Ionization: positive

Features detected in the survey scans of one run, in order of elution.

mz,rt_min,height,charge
103.964,17.29,1.9e1,-
584.501,17.29,1.6e1,-
637.530,17.29,1.4e1,-
560.519,17.30,4.5e1,-
579.565,17.30,4.4e1,-
273.175,17.30,3.9e1,-
652.677,17.30,3.5e1,-
537.521,17.30,2.9e1,-
547.509,17.30,2.5e1,-
718.721,17.30,2.2e1,-
102.091,17.30,1.9e1,-
438.403,17.30,1.9e1,-
149.939,17.30,9.8e0,-
574.545,17.31,4.2e1,-
649.640,17.31,3.7e1,-
600.551,17.31,2.8e1,-
637.667,17.31,2.7e1,-
535.500,17.31,2.4e1,-
583.612,17.31,2.1e1,-
112.116,17.31,8.1e0,-
676.664,17.32,4.3e1,-
265.975,17.32,3.0e1,-
527.418,17.32,1.0e1,-
654.627,17.33,3.8e1,-
617.572,17.33,2.9e1,-
642.595,17.33,2.9e1,-
623.623,17.34,4.3e1,-
651.659,17.34,3.7e1,-
633.620,17.34,3.5e1,-
706.714,17.34,3.3e1,-
613.554,17.34,3.1e1,-
734.736,17.34,1.7e1,-
728.680,17.34,1.6e1,-
727.686,17.34,1.3e1,-
674.661,17.34,4.4e1,-
619.600,17.34,3.6e1,-
643.604,17.34,2.4e1,-
170.104,17.34,1.7e1,-
229.149,17.34,1.6e1,-
506.485,17.34,1.5e1,-
595.590,17.35,3.9e1,-
551.527,17.35,3.7e1,-
601.553,17.35,3.5e1,-
698.653,17.35,2.3e1,-
532.485,17.35,2.0e1,-
701.678,17.35,1.9e1,-
746.759,17.35,1.6e1,-
124.089,17.35,1.5e1,-
696.753,17.35,1.5e1,-
543.464,17.35,1.4e1,-
574.534,17.36,3.9e1,-
541.560,17.36,1.8e1,-
452.418,17.36,1.3e1,-
702.697,17.37,3.2e1,-
570.593,17.37,2.7e1,-
692.693,17.37,2.6e1,-
546.512,17.38,2.6e1,-
158.969,17.38,2.2e1,-
750.550,17.38,1.4e1,-
562.532,17.39,4.3e1,-
498.501,17.39,1.7e1,-
493.456,17.39,1.1e1,-
623.630,17.39,3.6e1,-
563.544,17.39,3.3e1,-
714.667,17.39,2.3e1,-
756.712,17.39,1.5e1,-
553.549,17.40,3.6e1,-
535.505,17.40,2.5e1,-
399.321,17.40,2.1e1,-
480.452,17.40,1.6e1,-
621.452,17.40,1.5e1,-
170.100,17.40,1.1e1,-
149.940,17.40,5.1e0,-
686.640,17.41,3.5e1,-
656.612,17.41,2.8e1,-
730.703,17.41,2.6e1,-
675.685,17.41,2.0e1,-
674.651,17.42,4.6e1,-
588.547,17.42,3.8e1,-
704.690,17.42,3.8e1,-
558.509,17.42,2.3e1,-
520.488,17.42,2.2e1,-
715.211,17.42,1.1e1,-
532.404,17.42,8.1e0,-
621.626,17.43,3.6e1,-
534.504,17.43,3.3e1,-
617.582,17.43,3.3e1,-
523.506,17.43,2.8e1,-
533.483,17.43,1.9e1,-
521.496,17.43,1.8e1,-
111.022,17.43,1.1e1,-
507.466,17.44,1.7e1,-
559.501,17.45,2.5e1,-
660.650,17.45,4.1e1,-
631.587,17.45,3.5e1,-
493.446,17.45,1.5e1,-
105.961,17.45,1.1e1,-
226.959,17.46,3.3e1,-
714.694,17.46,2.4e1,-
640.578,17.47,3.0e1,-
724.677,17.47,1.8e1,-
746.757,17.47,1.6e1,-
593.586,17.48,4.5e1,-
635.644,17.48,3.6e1,-
700.649,17.48,3.2e1,-
611.647,17.48,2.4e1,-
484.500,17.48,1.4e1,-
182.972,17.48,6.5e0,-
540.546,17.49,4.6e1,-
522.509,17.49,3.7e1,-
649.652,17.49,3.4e1,-
633.626,17.49,3.0e1,-
147.937,17.49,1.4e1,-
786.813,17.49,8.1e0,-
602.567,17.50,4.3e1,-
579.554,17.50,3.8e1,-
690.685,17.50,3.8e1,-
561.515,17.50,2.9e1,-
643.592,17.50,2.4e1,-
641.581,17.50,2.3e1,-
711.667,17.50,1.8e1,-
734.665,17.50,1.2e1,-
537.522,17.50,3.2e1,-
514.554,17.50,1.9e1,-
588.556,17.51,4.1e1,-
548.525,17.51,3.9e1,-
702.700,17.51,3.1e1,-
647.632,17.51,3.1e1,-
496.497,17.51,3.0e1,-
573.518,17.51,2.7e1,-
558.514,17.51,2.2e1,-
453.423,17.51,8.1e0,-
692.681,17.52,3.4e1,-
512.527,17.52,3.0e1,-
560.528,17.52,2.7e1,-
130.160,17.52,7.1e0,-
607.602,17.53,4.6e1,-
540.560,17.53,4.6e1,-
553.557,17.53,3.6e1,-
521.475,17.53,2.4e1,-
742.723,17.53,1.7e1,-
500.546,17.53,1.6e1,-
124.096,17.53,1.1e1,-
674.651,17.54,4.6e1,-
546.505,17.54,2.7e1,-
645.618,17.54,2.7e1,-
413.282,17.54,2.7e1,-
535.495,17.54,2.1e1,-
724.664,17.54,2.1e1,-
533.486,17.54,1.9e1,-
764.558,17.54,8.1e0,-
185.113,17.54,7.3e0,-
563.541,17.55,3.4e1,-
656.613,17.55,2.9e1,-
443.354,17.55,1.7e1,-
746.735,17.55,1.7e1,-
111.022,17.55,1.1e1,-
644.624,17.56,3.9e1,-
551.542,17.56,3.1e1,-
647.623,17.56,2.7e1,-
502.442,17.56,9.7e0,-
662.666,17.56,4.4e1,-
510.508,17.56,2.5e1,-
556.484,17.56,1.7e1,-
517.454,17.56,1.4e1,-
452.427,17.56,1.3e1,-
466.448,17.56,1.3e1,-
680.692,17.57,4.2e1,-
565.558,17.57,3.2e1,-
629.588,17.57,2.4e1,-
613.546,17.57,2.1e1,-
494.483,17.57,1.6e1,-
273.179,17.58,3.8e1,-
591.564,17.58,3.7e1,-
673.650,17.58,2.6e1,-
493.445,17.58,9.4e0,-
596.615,17.59,4.6e1,-
582.595,17.59,4.5e1,-
716.703,17.59,3.2e1,-
315.189,17.59,1.1e1,-
129.995,17.60,3.2e1,-
559.495,17.60,2.3e1,-
719.709,17.60,2.3e1,-
498.508,17.60,1.5e1,-
703.696,17.60,1.3e1,-
766.733,17.60,1.1e1,-
809.881,17.61,2.0e1,-
170.102,17.61,1.3e1,-
399.316,17.61,1.2e1,-
697.630,17.61,1.1e1,-
597.617,17.61,2.9e1,-
406.330,17.61,1.6e1,-
631.609,17.62,3.0e1,-
326.891,17.62,2.9e1,-
595.603,17.62,2.9e1,-
530.851,17.62,2.7e1,-
666.824,17.62,2.7e1,-
619.431,17.62,1.7e1,-
470.464,17.62,1.7e1,-
734.785,17.63,4.2e1,-
